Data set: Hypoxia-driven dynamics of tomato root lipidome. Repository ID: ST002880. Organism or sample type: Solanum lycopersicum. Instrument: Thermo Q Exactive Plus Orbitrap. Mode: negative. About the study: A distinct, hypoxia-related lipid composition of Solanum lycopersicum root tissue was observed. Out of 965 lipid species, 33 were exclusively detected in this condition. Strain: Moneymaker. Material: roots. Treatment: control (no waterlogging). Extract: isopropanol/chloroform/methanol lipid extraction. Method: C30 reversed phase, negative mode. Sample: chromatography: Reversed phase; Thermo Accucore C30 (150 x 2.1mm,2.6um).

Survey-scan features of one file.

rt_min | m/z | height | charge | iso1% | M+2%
15.19 | 341.8573 | 1.4e5 | - | - | -
15.19 | 551.1989 | 1.3e5 | 1 | 31 | -
15.19 | 206.9721 | 1.3e5 | - | - | -
15.19 | 437.2058 | 1.2e5 | 1 | 25 | -
15.19 | 160.9173 | 1.2e5 | - | - | -
15.19 | 213.9101 | 9.8e4 | - | - | -
15.19 | 180.9726 | 8.4e4 | - | - | -
15.19 | 158.9814 | 8.3e4 | - | - | -
15.19 | 160.9345 | 7.8e4 | - | - | -
15.19 | 158.9676 | 7.2e4 | - | - | -
15.19 | 731.4874 | 6.8e4 | 1 | 42 | -
15.19 | 159.0388 | 6.8e4 | - | - | -
15.19 | 303.8984 | 6.7e4 | - | - | -
15.19 | 336.8557 | 6.3e4 | - | - | -
15.19 | 161.8930 | 6.1e4 | - | - | -
15.21 | 160.9728 | 3.4e5 | - | - | -
15.21 | 643.1787 | 2.4e5 | 1 | 49 | -
15.21 | 102.9305 | 9.9e4 | - | - | -
15.21 | 199.8504 | 9.5e4 | 1 | 23 | -
15.21 | 259.9007 | 9.3e4 | - | - | -
15.21 | 583.1363 | 7.8e4 | - | - | -
15.21 | 115.9226 | 5.8e4 | - | - | -
15.24 | 726.4984 | 9.0e4 | 1 | 49 | -
15.24 | 128.9273 | 8.7e4 | - | - | -
15.24 | 680.5088 | 7.9e4 | 1 | 41 | -
15.27 | 612.5212 | 1.1e5 | 1 | 44 | -
15.27 | 136.8904 | 1.1e5 | - | - | -
15.30 | 158.9089 | 6.7e4 | - | - | -
15.30 | 111.0074 | 6.6e4 | - | - | -
15.30 | 519.4053 | 5.5e4 | - | - | -
15.30 | 135.8936 | 5.3e4 | - | - | -
15.32 | 812.5808 | 2.2e5 | 1 | 43 | -
15.32 | 877.4528 | 1.4e5 | 1 | 52 | -
15.32 | 828.4489 | 9.3e4 | 1 | 52 | -
15.32 | 876.4549 | 7.1e4 | - | - | -
15.35 | 384.2627 | 8.8e4 | - | - | -
15.39 | 773.5340 | 2.1e5 | 1 | 64 | -
15.41 | 567.3821 | 3.1e5 | 1 | 43 | 41
15.41 | 702.5085 | 1.9e5 | 1 | 46 | -
15.41 | 778.5602 | 1.5e5 | 1 | 48 | -
15.41 | 770.5347 | 7.2e4 | 1 | 72 | -
15.46 | 134.8934 | 3.4e5 | - | - | -
15.46 | 736.4918 | 1.2e5 | 1 | 49 | -
15.46 | 937.6111 | 9.9e4 | 1 | 54 | -
15.46 | 157.8999 | 7.0e4 | - | - | -
15.49 | 761.5340 | 4.2e5 | 1 | 45 | 14
15.49 | 200.8582 | 1.6e5 | - | - | -
15.49 | 766.5395 | 1.6e5 | 1 | 45 | -
15.49 | 643.1787 | 1.5e5 | - | - | -
15.49 | 113.0236 | 1.4e5 | - | - | -
15.49 | 582.5103 | 1.2e5 | 1 | 28 | -
15.49 | 913.5354 | 7.2e4 | - | - | -
15.49 | 158.9676 | 6.8e4 | - | - | -
15.49 | 199.8504 | 6.2e4 | - | - | -
15.49 | 158.9813 | 6.2e4 | - | - | -
15.49 | 115.9150 | 5.6e4 | - | - | -
15.49 | 115.8796 | 5.1e4 | - | - | -
15.52 | 784.5490 | 5.6e4 | - | - | -
15.52 | 115.9606 | 5.0e4 | - | - | -
15.54 | 411.3845 | 3.7e5 | 1 | 31 | -
15.54 | 146.9224 | 3.1e5 | - | - | -
15.54 | 523.3560 | 1.2e5 | 1 | 33 | 40
15.54 | 867.5457 | 1.0e5 | 1 | 52 | -
15.57 | 112.9459 | 1.7e5 | - | - | -
15.60 | 875.5651 | 5.1e4 | 1 | 52 | -
15.62 | 842.5918 | 2.7e5 | 1 | 51 | 11
15.68 | 601.3434 | 3.8e5 | 1 | 41 | 65
15.68 | 715.3362 | 6.5e4 | 1 | 33 | 63
15.70 | 730.5307 | 1.5e5 | 1 | 20 | -
15.70 | 788.5455 | 1.0e5 | 1 | 45 | -
15.70 | 787.5521 | 5.8e4 | - | - | -
15.73 | 863.5654 | 1.0e5 | 1 | 44 | -
15.75 | 587.4682 | 1.6e5 | 1 | 39 | -
15.75 | 856.6074 | 6.3e4 | 1 | 36 | -
15.81 | 194.9292 | 8.7e4 | - | - | -
15.81 | 158.9689 | 5.3e4 | - | - | -
15.84 | 597.1887 | 2.6e5 | - | - | -
15.84 | 180.9725 | 1.4e5 | - | - | -
15.84 | 127.0388 | 1.3e5 | - | - | -
15.84 | 800.5447 | 6.9e4 | 1 | 43 | -
15.86 | 547.3617 | 3.8e5 | 1 | 29 | -
15.86 | 342.8551 | 3.0e5 | - | - | -
15.86 | 113.0230 | 2.8e5 | - | - | -
15.86 | 593.3516 | 6.5e4 | 1 | 47 | -
15.89 | 552.2023 | 7.5e4 | - | - | -
15.92 | 115.9148 | 8.2e4 | - | - | -
15.94 | 989.6420 | 2.5e5 | 1 | 60 | 17
15.94 | 159.8928 | 1.3e5 | - | - | -
15.94 | 173.9253 | 1.3e5 | - | - | -
15.94 | 343.8522 | 9.9e4 | - | - | -
15.94 | 112.9977 | 9.0e4 | - | - | -
15.94 | 158.9808 | 6.9e4 | - | - | -
15.97 | 117.9177 | 4.0e5 | - | - | -
15.97 | 112.9447 | 1.8e5 | - | - | -
15.97 | 437.2058 | 1.4e5 | - | - | -
15.97 | 644.1808 | 1.0e5 | 1 | 37 | -
15.97 | 101.9227 | 1.0e5 | - | - | -
15.97 | 407.1688 | 8.4e4 | - | - | -
15.97 | 158.9674 | 7.9e4 | - | - | -
15.97 | 112.9895 | 7.4e4 | - | - | -
16.00 | 114.9327 | 4.2e5 | - | - | -
16.00 | 749.5340 | 4.1e5 | 1 | 41 | 14
16.00 | 690.5082 | 1.4e5 | 1 | 47 | -
16.00 | 128.9273 | 9.8e4 | - | - | -
16.00 | 115.8785 | 9.6e4 | - | - | -
16.00 | 826.5974 | 7.6e4 | 1 | 57 | -
16.00 | 183.8970 | 7.1e4 | - | - | -
16.00 | 673.4791 | 5.5e4 | - | - | -
16.00 | 144.8656 | 5.3e4 | - | - | -
16.00 | 116.8856 | 5.1e4 | - | - | -
16.02 | 583.1364 | 1.0e5 | 1 | 40 | -
16.02 | 115.9592 | 1.0e5 | - | - | -
16.02 | 115.9236 | 9.2e4 | - | - | -
16.02 | 115.9227 | 8.6e4 | - | - | -
16.02 | 158.9814 | 8.1e4 | - | - | -
16.02 | 164.8944 | 8.1e4 | - | - | -
16.02 | 333.8559 | 7.2e4 | - | - | -
16.02 | 158.8921 | 7.1e4 | - | - | -
16.02 | 116.9679 | 6.0e4 | - | - | -
16.02 | 116.9312 | 6.0e4 | - | - | -
16.02 | 322.7977 | 6.0e4 | - | - | -
16.02 | 144.9280 | 5.2e4 | - | - | -
16.05 | 101.9323 | 4.6e5 | 1 | 6 | -
16.05 | 200.8582 | 4.2e5 | - | - | -
16.05 | 226.9781 | 4.1e5 | - | - | -
16.05 | 145.9301 | 3.2e5 | - | - | -
16.05 | 220.8770 | 2.4e5 | - | - | -
16.05 | 259.9006 | 1.7e5 | - | - | -
16.05 | 136.8904 | 1.6e5 | - | - | -
16.05 | 643.1786 | 1.5e5 | - | - | -
16.05 | 303.8985 | 1.3e5 | 1 | 33 | -
16.05 | 118.9351 | 1.2e5 | - | - | -
16.05 | 201.8583 | 1.2e5 | - | - | -
16.05 | 160.9345 | 1.1e5 | - | - | -
16.05 | 102.9305 | 1.1e5 | - | - | -
16.05 | 336.8558 | 1.1e5 | - | - | -
16.05 | 210.9159 | 1.1e5 | - | - | -
16.05 | 101.9400 | 9.5e4 | - | - | -
16.05 | 157.8999 | 8.7e4 | - | - | -
16.05 | 160.9900 | 7.5e4 | - | - | -
16.05 | 629.1263 | 7.4e4 | 1 | 47 | -
16.05 | 330.8570 | 6.7e4 | - | - | -
16.05 | 119.9230 | 6.6e4 | - | - | -
16.05 | 193.0344 | 6.3e4 | - | - | -
16.05 | 186.8872 | 6.1e4 | - | - | -
16.05 | 190.9204 | 5.8e4 | - | - | -
16.05 | 260.8992 | 4.9e4 | - | - | -
16.08 | 142.9278 | 4.4e5 | - | - | -
16.08 | 134.8934 | 4.0e5 | - | - | -
16.08 | 131.9144 | 2.0e5 | 1 | 16 | -
16.08 | 112.9806 | 1.9e5 | - | - | -
16.08 | 112.9461 | 1.7e5 | - | - | -
16.08 | 199.8504 | 1.6e5 | - | - | -
16.08 | 213.9101 | 1.6e5 | - | - | -
16.08 | 160.9782 | 1.4e5 | - | - | -
16.08 | 332.8265 | 1.3e5 | - | - | -
16.08 | 158.9678 | 9.8e4 | - | - | -
16.08 | 878.6281 | 9.5e4 | 1 | 50 | -
16.08 | 228.9054 | 9.1e4 | - | - | -
16.08 | 256.9062 | 8.2e4 | - | - | -
16.08 | 158.9689 | 7.6e4 | - | - | -
16.08 | 334.8547 | 7.6e4 | - | - | -
16.08 | 158.9103 | 6.8e4 | - | - | -
16.08 | 146.9379 | 6.7e4 | - | - | -
16.08 | 176.9124 | 6.5e4 | - | - | -
16.08 | 770.5706 | 6.2e4 | - | - | -
16.08 | 135.8936 | 6.2e4 | - | - | -
16.08 | 332.8552 | 6.2e4 | - | - | -
16.08 | 335.8561 | 6.2e4 | - | - | -
16.08 | 116.9230 | 5.7e4 | - | - | -
16.08 | 116.8868 | 5.3e4 | - | - | -
16.08 | 198.8637 | 5.0e4 | - | - | -
16.10 | 160.9728 | 3.6e5 | - | - | -
16.10 | 160.9173 | 1.5e5 | - | - | -
16.10 | 115.9405 | 6.1e4 | - | - | -
16.13 | 134.9206 | 1.5e5 | - | - | -
16.13 | 206.8827 | 7.7e4 | - | - | -
16.13 | 204.8819 | 5.5e4 | - | - | -
16.13 | 178.9769 | 5.4e4 | - | - | -
16.16 | 792.5763 | 3.7e5 | 1 | 48 | 13
16.16 | 103.0386 | 1.7e5 | - | - | -
16.16 | 598.1915 | 1.2e5 | - | - | -
16.16 | 115.9603 | 7.6e4 | - | - | -
16.19 | 551.1987 | 2.4e5 | - | - | -
16.19 | 754.5393 | 1.9e5 | 1 | 58 | 23
16.21 | 951.6258 | 1.1e5 | 1 | 55 | -
16.24 | 165.0399 | 7.4e4 | - | - | -
16.24 | 775.5498 | 6.8e4 | 1 | 51 | -
16.27 | 239.0595 | 9.6e4 | - | - | -
16.29 | 814.5604 | 2.3e5 | 1 | 49 | 22
16.29 | 979.5217 | 5.1e4 | 1 | 59 | -
16.29 | 821.4974 | 4.9e4 | - | - | -
16.32 | 856.6074 | 4.6e5 | 1 | 47 | 13
16.34 | 989.6417 | 4.1e5 | 1 | 61 | 19
16.34 | 581.5263 | 2.1e5 | 1 | 32 | -
16.34 | 870.6232 | 1.5e5 | 1 | 54 | -
16.34 | 649.5139 | 1.3e5 | 1 | 35 | -
16.34 | 584.5260 | 1.0e5 | 1 | 42 | -
16.34 | 652.5138 | 8.4e4 | 1 | 40 | -
16.36 | 813.5741 | 4.5e5 | - | - | -
